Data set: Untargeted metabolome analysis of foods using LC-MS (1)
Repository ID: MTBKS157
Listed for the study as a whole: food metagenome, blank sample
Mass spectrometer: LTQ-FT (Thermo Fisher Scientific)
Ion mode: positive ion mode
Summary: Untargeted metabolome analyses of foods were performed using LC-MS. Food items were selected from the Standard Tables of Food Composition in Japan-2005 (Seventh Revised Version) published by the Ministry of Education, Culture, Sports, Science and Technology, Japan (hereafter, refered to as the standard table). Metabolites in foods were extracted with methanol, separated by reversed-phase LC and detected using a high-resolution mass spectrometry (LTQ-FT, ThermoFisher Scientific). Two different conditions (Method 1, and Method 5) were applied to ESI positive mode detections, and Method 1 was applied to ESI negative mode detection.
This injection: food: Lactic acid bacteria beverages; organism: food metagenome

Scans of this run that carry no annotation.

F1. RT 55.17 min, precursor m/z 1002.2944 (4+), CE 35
964.859	17
1762.238	23
1841.624	12
1859.975	14
1884.744	29
1889.736	31
1915.853	14
1918.613	30
1926.434	37
1929.448	16
1949.803	16
1953.807	25
1954.654	12
1962.920	15
1966.515	100
1973.957	36
1975.041	21
1976.423	14
1977.958	33
1978.887	31
1980.439	43
1984.901	15
1989.792	78
1990.946	20
1991.664	12
1996.209	18
1996.878	50
1997.537	40

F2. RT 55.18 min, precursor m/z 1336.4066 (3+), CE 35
1385.868	1
1700.028	2
1853.767	6
1885.367	3
1896.489	2
1900.479	1
1908.339	1
1919.418	17
1930.477	2
1933.491	8
1936.966	1
1947.658	1
1954.240	9
1958.540	9
1960.217	2
1964.776	3
1965.775	27
1969.393	1
1970.932	1
1979.205	10
1985.359	8
1987.477	100
1988.850	1
1989.502	11
1992.442	2
1993.605	3
1997.048	4
1998.719	22

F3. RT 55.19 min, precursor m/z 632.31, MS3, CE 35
231.306	1
233.166	20
243.075	1
261.206	8
346.188	3
371.858	1
374.277	2
441.215	1
469.150	32
519.040	1
587.187	1
604.306	100

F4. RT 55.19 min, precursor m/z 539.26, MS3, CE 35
279.191	100
441.988	5
521.281	2

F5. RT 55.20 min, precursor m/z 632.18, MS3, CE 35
233.124	14
261.155	9
346.252	5
372.129	1
374.233	4
440.986	3
469.076	35
603.646	10
604.275	100

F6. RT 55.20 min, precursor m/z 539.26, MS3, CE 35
143.089	3
260.872	4
279.080	100
358.030	4

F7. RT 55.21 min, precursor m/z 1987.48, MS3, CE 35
1795.167	12
1821.959	10
1824.031	14
1825.725	8
1837.526	23
1882.820	7
1884.500	9
1902.442	6
1920.539	12
1921.188	9
1927.724	5
1948.268	15
1949.649	10
1950.918	10
1953.062	28
1957.520	26
1958.435	12
1960.190	6
1961.380	7
1965.201	8
1966.232	16
1968.209	52
1970.860	13
1972.593	5
1976.311	9
1978.293	9
1979.142	5
1982.461	100

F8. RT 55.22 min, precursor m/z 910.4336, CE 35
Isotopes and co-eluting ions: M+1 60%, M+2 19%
279.274	5
469.062	7
539.243	50
604.124	17
632.263	100
652.432	3
729.149	1
892.476	3

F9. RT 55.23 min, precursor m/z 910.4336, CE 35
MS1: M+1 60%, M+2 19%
279.139	9
469.171	6
470.174	1
539.281	50
540.248	19
604.170	16
605.205	10
632.212	100
633.269	48
652.415	5
653.315	2
729.113	2
823.173	1
857.306	1
875.096	1
893.430	4

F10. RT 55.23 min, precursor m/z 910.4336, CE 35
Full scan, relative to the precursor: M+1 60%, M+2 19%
279.185	5
280.208	6
281.289	3
374.330	1
469.390	6
470.244	6
539.221	22
540.233	50
541.392	42
604.215	3
605.169	9
606.302	10
632.393	41
633.220	62
634.288	100
652.335	1
653.565	1
654.566	1
730.296	1
731.076	2
783.909	1
837.613	1
850.957	1
856.337	5
894.376	2

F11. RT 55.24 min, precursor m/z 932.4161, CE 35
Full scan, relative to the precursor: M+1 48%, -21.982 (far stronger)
511.320	2
561.409	7
626.493	13
627.572	1
654.457	5
672.503	8
673.507	2
674.482	5
723.638	1
751.529	1
752.433	1
769.473	100
770.612	13
817.130	2
914.530	2

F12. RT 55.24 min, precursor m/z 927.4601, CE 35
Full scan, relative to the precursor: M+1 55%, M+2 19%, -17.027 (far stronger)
261.741	100
461.879	30
579.571	46
767.512	21
894.617	51

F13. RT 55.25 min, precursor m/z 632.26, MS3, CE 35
233.137	16
261.196	6
346.151	3
372.135	2
374.159	4
441.002	2
468.279	2
469.169	31
513.152	1
559.190	2
560.666	3
604.140	100
604.918	4

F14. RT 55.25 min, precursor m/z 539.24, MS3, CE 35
233.101	1
261.018	2
279.081	100
358.330	2

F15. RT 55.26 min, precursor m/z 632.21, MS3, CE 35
204.960	2
233.199	18
261.031	8
374.239	1
440.697	2
469.177	46
603.719	12
604.376	100

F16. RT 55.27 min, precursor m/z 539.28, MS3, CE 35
279.140	100
280.237	4
358.020	13

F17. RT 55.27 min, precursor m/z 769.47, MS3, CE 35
354.237	1
398.214	1
509.474	4
511.428	4
610.481	1
626.383	13
627.411	1
654.339	5
672.419	100
673.418	10
725.631	5

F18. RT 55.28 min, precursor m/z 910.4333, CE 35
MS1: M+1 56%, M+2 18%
263.115	2
279.293	2
280.221	6
373.291	1
469.231	3
470.205	5
522.570	2
539.319	15
540.235	53
541.327	23
604.425	6
605.238	21
606.017	18
632.246	18
633.229	100
634.263	67
654.587	5
734.816	2
735.656	1
767.729	4
812.616	5
816.109	2
836.440	3
857.000	7
890.747	1
893.716	2
894.593	2

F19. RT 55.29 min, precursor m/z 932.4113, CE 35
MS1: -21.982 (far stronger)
561.357	7
626.475	15
654.228	3
672.415	8
674.549	2
707.550	1
723.470	2
769.486	100
770.583	12
831.571	1
914.497	3

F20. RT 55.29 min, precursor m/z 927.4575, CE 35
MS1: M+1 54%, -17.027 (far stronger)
797.573	100
840.737	16
868.325	20

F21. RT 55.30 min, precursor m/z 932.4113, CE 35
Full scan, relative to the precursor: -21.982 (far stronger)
302.160	1
509.461	3
561.443	10
562.578	5
603.191	1
626.701	5
627.554	16
655.092	6
672.365	5
673.705	20
674.712	6
675.530	5
676.437	2
723.452	1
732.172	3
743.611	2
751.671	2
769.629	88
770.601	100
771.380	7
821.706	2
824.608	2
851.935	2
881.486	3
887.732	3
889.747	2
893.915	8
915.612	9

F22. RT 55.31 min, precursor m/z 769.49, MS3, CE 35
301.020	1
393.793	2
398.323	2
491.904	2
508.440	1
509.543	4
511.498	4
610.554	3
626.447	30
627.434	2
640.565	2
654.455	7
672.423	100
673.610	7

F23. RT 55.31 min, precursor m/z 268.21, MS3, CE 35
166.191	1
183.974	1
212.134	100
252.167	5

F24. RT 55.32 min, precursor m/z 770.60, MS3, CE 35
509.677	8
514.397	3
627.420	17
654.666	11
672.606	16
673.565	100
674.758	3

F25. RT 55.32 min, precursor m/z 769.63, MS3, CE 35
368.408	2
398.295	2
413.500	2
447.600	1
463.464	2
509.419	11
510.072	4
511.308	4
512.233	1
626.515	16
627.575	21
654.432	3
672.468	80
673.505	100
726.562	1

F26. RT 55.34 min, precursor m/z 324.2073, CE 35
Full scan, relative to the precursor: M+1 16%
212.093	2
268.209	100

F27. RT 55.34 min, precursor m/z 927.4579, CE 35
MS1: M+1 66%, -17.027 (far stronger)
311.311	24
706.527	49
804.480	17
856.420	39
897.738	18
910.727	100
911.385	40

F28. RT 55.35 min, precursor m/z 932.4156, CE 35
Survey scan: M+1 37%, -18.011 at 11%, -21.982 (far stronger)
509.451	1
511.436	1
561.498	13
626.540	6
654.419	2
672.430	10
674.617	7
751.472	4
769.506	100
770.501	15
821.486	1
886.594	2
889.754	1
893.360	2
896.390	1
914.554	2
918.048	5

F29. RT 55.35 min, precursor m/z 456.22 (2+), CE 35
181.955	1
187.228	2
231.185	4
259.106	7
260.136	1
279.099	7
344.079	10
372.065	42
373.106	6
381.795	1
432.686	5
433.354	3
437.249	2
438.341	3
440.828	2
442.324	23
443.326	3
446.662	8
469.101	7
470.215	2
521.355	4
539.281	100
540.358	26
632.255	4
633.228	2
652.445	22
653.358	4
729.304	3

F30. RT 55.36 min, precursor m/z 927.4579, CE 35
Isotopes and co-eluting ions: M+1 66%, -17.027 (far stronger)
484.367	22
499.383	100
516.740	75
857.559	76
